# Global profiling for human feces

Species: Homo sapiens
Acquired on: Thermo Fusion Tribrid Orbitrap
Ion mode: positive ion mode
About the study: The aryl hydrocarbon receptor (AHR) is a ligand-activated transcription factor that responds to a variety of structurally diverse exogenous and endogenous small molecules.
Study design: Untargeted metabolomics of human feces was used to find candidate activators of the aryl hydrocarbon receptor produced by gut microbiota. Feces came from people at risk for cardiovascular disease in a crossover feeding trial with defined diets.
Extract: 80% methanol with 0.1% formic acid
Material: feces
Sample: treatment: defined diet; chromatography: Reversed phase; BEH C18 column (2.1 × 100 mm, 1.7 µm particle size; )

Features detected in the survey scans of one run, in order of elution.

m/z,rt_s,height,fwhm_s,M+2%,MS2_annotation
100.0760,2,1.3e7,5,-,
118.0865,4,3.1e6,9,-,
100.0760,6,1.2e7,9,-,
100.0760,9,1.2e7,5,-,
100.0760,13,1.2e7,6,-,
124.0395,15,3.6e6,6,-,C6H6NO2+
118.0865,15,3.1e6,10,-,
100.0760,17,1.2e7,5,-,
127.0392,18,6.1e6,6,-,C6H7O3+
100.0759,20,1.3e7,6,-,
127.0392,22,6.5e6,14,-,C6H7O3+
158.9614,25,1.5e6,19,-,
118.0865,26,3.2e6,7,-,
100.0759,27,1.2e7,9,-,
100.0759,32,1.3e7,18,-,
127.0392,33,6.5e6,6,-,C6H7O3+
124.0396,37,3.4e6,8,-,C6H6NO2+
127.0392,38,6.5e6,7,-,C6H7O3+
110.0088,44,1.2e8,5,16,
82.0140,44,5.8e7,5,-,
84.9599,44,4.0e7,3,-,
79.0181,44,2.8e6,5,-,
153.0329,44,2.5e6,5,-,
83.0376,44,1.6e6,7,-,
110.0090,47,2.4e8,5,15,
82.0141,47,1.3e8,6,14,
84.9600,47,6.3e7,6,1,
128.0195,47,3.8e7,7,14,
111.0097,47,3.1e7,3,3,
223.9891,47,3.1e7,7,28,
151.0354,47,2.6e7,8,13,
125.9864,47,2.5e7,8,1,
100.0246,47,1.6e7,8,15,
82.5374,47,1.3e7,8,-,
198.9401,47,1.2e7,7,13,
200.9731,47,1.1e7,7,25,
224.9898,47,7.6e6,7,13,
86.9930,47,6.9e6,7,13,
241.9996,47,5.2e6,7,21,
239.9666,47,5.0e6,7,14,
216.9507,47,5.0e6,7,12,
129.0202,47,4.9e6,6,2,
182.9626,47,3.9e6,6,-,
152.0362,47,3.4e6,8,4,
79.0182,47,3.1e6,5,-,
201.9739,47,2.8e6,7,15,
214.9177,47,2.7e6,6,-,
101.0254,47,2.1e6,8,-,
83.5361,47,2.0e6,8,-,
97.9916,47,2.0e6,8,-,
218.9837,47,1.9e6,7,20,
199.9409,47,1.9e6,5,-,
268.9480,47,1.8e6,6,-,
124.0245,47,1.6e6,7,14,
110.0089,48,2.5e8,6,15,
111.0098,48,3.2e7,7,3,
83.0149,48,1.8e7,7,2,
123.0405,48,9.0e6,8,13,
81.5209,48,7.2e6,7,-,
130.0864,48,3.0e6,8,-,
146.1653,48,2.6e6,9,-,spermidine; C7H19N3 [M+H]+
82.0141,49,8.0e7,5,-,
147.1130,49,2.5e6,3,-,
146.1652,53,1.1e7,3,-,spermidine; C7H19N3 [M+H]+
320.8659,53,4.3e6,3,-,
122.9247,53,3.5e6,3,-,
236.9048,53,2.8e6,3,-,
336.8436,53,2.0e6,3,-,
129.1387,53,2.0e6,6,-,C7H17N2+
104.1072,54,2.8e7,4,-,C5H14NO [M]+
188.1758,54,1.7e7,3,-,N1-Acetylspermidine; C9H21N3O [M+H]+
162.1125,54,9.8e6,6,-,
175.1190,54,2.8e6,6,-,
200.0683,54,2.6e6,4,-,
179.0218,54,2.3e6,3,-,
171.1492,54,2.1e6,3,-,
346.0898,54,1.5e6,6,-,
303.1550,54,1.4e6,4,-,
141.0660,55,1.8e8,4,-,
110.0089,55,6.4e7,7,-,
94.0654,55,2.6e7,6,-,
132.1021,55,1.9e7,4,-,C6H14NO2+
170.0578,55,5.7e6,4,-,
246.1812,55,3.6e6,3,-,
225.1233,55,3.3e6,3,-,
87.0443,55,2.0e6,3,-,
219.0350,55,2.0e6,6,-,
260.0531,55,2.0e6,6,-,
169.0972,55,1.9e6,6,-,
176.1282,55,1.8e6,4,-,
186.0761,55,1.5e6,4,-,
319.1612,55,1.5e6,4,-,
115.0868,55,1.5e6,4,-,
152.0707,55,1.5e6,8,-,
146.1177,56,1.4e8,4,-,C7H16NO2+
116.0708,56,4.6e7,4,-,
189.1234,56,1.0e7,4,-,
176.0918,56,8.6e6,4,-,
148.0606,56,8.2e6,4,-,
173.0921,56,6.0e6,4,-,
161.0296,56,3.4e6,7,13,
148.0969,56,3.2e6,6,-,
168.1020,56,3.0e6,4,-,
240.1231,56,2.8e6,5,-,
160.0970,56,2.2e6,7,-,
78.5292,56,2.1e6,7,-,
273.1082,56,1.6e6,4,-,
363.0689,56,1.6e6,5,-,
175.1078,56,1.5e6,4,-,
213.1234,56,1.5e6,4,-,
161.0922,56,1.5e6,4,-,
110.0090,57,7.3e7,4,16,
82.0141,57,2.8e7,8,-,
140.0708,57,8.2e6,4,-,
138.0916,57,5.0e6,4,-,
80.0498,57,1.9e6,3,-,
110.0090,58,8.3e7,4,14,
84.9600,58,2.5e7,4,-,
128.0195,58,1.7e7,11,-,
101.0600,58,6.4e6,6,-,
100.0246,58,5.2e6,11,15,
82.5374,58,4.9e6,11,-,
84.0116,58,4.6e6,10,-,
83.0148,58,4.0e6,11,-,
160.1333,59,4.5e8,10,-,C8H18NO2+
161.1366,59,3.8e7,10,-,
125.9864,59,1.2e7,11,-,
223.9891,59,8.3e6,6,26,
198.9401,59,4.7e6,7,13,
200.9731,59,2.8e6,6,-,
239.9667,59,2.6e6,7,15,
216.9507,59,2.4e6,7,-,
82.0140,60,2.8e7,4,-,
118.0865,60,1.5e7,10,-,
214.9176,60,1.8e6,6,-,
79.0181,60,1.8e6,12,-,
130.0863,62,5.6e7,7,-,C6H12NO2+
110.0602,62,1.2e7,13,-,C6H8NO+
84.0810,63,1.3e7,5,-,C5H10N+
104.1072,63,4.5e6,5,-,
245.1495,63,3.1e6,7,-,
188.1757,63,3.0e6,5,-,
136.0619,63,1.4e6,7,-,
80.0497,64,1.0e7,8,-,
94.0653,64,6.1e6,5,-,
132.1020,64,5.3e6,7,-,
246.1811,64,1.8e6,5,-,
225.1233,64,1.7e6,5,-,
141.0659,65,5.7e7,7,-,
146.1176,65,3.2e7,6,-,C7H16NO2+
100.0759,65,1.1e7,6,-,
119.0163,65,3.7e6,5,-,
176.0917,65,3.7e6,6,-,
96.0446,65,3.1e6,17,-,
173.0920,65,2.7e6,5,-,
162.0761,65,1.7e6,7,-,
102.0552,65,1.6e6,43,-,
148.0969,65,1.5e6,7,-,
127.0867,65,1.4e6,6,-,
189.1233,66,3.8e6,7,-,
224.0917,66,2.7e6,6,-,
118.0865,67,1.5e7,13,-,
246.1084,67,1.2e7,7,-,C9H16N3O5+
139.0503,69,2.3e7,11,-,Urocanic acid; C6H6N2O2 [M+H]+
200.0917,69,2.1e6,8,-,
108.0810,69,1.9e6,7,-,
186.0873,70,1.9e7,6,-,C7H12N3O3+
150.0915,70,8.2e6,5,-,
217.1295,70,3.1e6,5,-,
154.0864,71,7.4e6,7,34,C8H12NO2+
84.0447,71,4.6e6,26,-,
245.1132,71,1.6e6,5,-,
239.1390,71,1.6e6,6,-,
84.0811,72,2.1e7,3,-,C5H10N+
144.1021,72,1.5e7,8,-,C7H14NO2+
163.0616,72,4.5e6,5,-,
190.0711,72,4.3e6,6,-,
169.0357,72,3.8e6,5,-,
172.0605,72,2.5e6,6,-,
150.0551,72,1.9e6,5,-,
170.0813,72,1.8e6,16,-,
184.0969,72,1.6e6,12,-,
130.0865,73,2.5e8,5,-,
155.0816,73,3.7e7,5,-,C7H11N2O2+
113.0348,73,1.2e7,10,-,Uracil; C4H4N2O2 [M+H]+
137.0711,73,6.5e6,5,-,
186.1125,73,3.6e6,5,-,
152.0707,73,3.3e6,8,-,
276.1555,73,2.6e6,5,-,
290.1347,73,2.0e6,7,-,
95.0606,73,1.7e6,5,-,
260.1969,73,1.6e6,13,-,
149.1075,73,1.6e6,5,-,
124.0396,74,1.7e8,5,-,
137.0460,74,2.9e7,5,-,
124.0759,74,2.9e7,5,-,C7H10NO+
194.1176,74,2.2e7,4,-,C11H16NO2+
86.0967,74,2.2e7,5,-,
152.1072,74,1.3e7,5,-,
245.1497,74,1.2e7,4,-,
